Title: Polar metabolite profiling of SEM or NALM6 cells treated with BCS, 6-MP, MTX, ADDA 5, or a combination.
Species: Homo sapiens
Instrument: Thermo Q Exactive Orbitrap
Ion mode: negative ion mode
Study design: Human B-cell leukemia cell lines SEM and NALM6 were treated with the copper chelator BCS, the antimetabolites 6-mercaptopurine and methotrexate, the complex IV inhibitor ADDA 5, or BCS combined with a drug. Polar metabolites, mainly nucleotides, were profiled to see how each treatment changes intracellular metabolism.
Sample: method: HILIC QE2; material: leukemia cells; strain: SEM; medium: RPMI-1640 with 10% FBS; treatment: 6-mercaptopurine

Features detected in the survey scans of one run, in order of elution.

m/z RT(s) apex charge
167.046 503 3.0e5 -
185.970 503 2.9e5 -
307.067 503 2.8e5 -
461.105 503 2.6e5 -
279.069 503 2.4e5 -
249.043 503 2.0e5 -
292.087 503 2.0e5 -
335.060 503 1.8e5 -
357.058 504 1.7e6 -
356.110 504 4.3e5 -
310.998 504 1.7e5 -
197.809 504 7.8e5 -
124.000 504 5.8e5 -
195.812 504 5.6e5 -
199.806 504 3.4e5 -
147.058 504 2.7e5 -
142.016 504 1.7e5 -
281.051 506 2.2e6 -
75.009 506 1.4e6 -
183.078 506 3.5e5 -
122.026 506 3.5e5 -
311.062 506 3.2e5 -
135.058 506 2.9e5 -
215.068 506 2.4e5 -
232.047 506 2.1e5 -
212.057 506 2.0e5 -
262.057 507 1.1e6 -
230.067 507 8.5e5 -
263.041 507 6.8e5 1
347.063 507 2.6e5 -
285.073 507 2.1e5 -
352.070 507 2.0e5 -
285.049 507 1.8e5 -
333.063 507 1.7e5 -
497.025 507 1.7e5 -
88.004 507 2.4e6 -
348.058 507 1.5e6 -
174.042 507 1.3e6 -
353.054 507 1.2e6 1
165.068 507 8.7e5 -
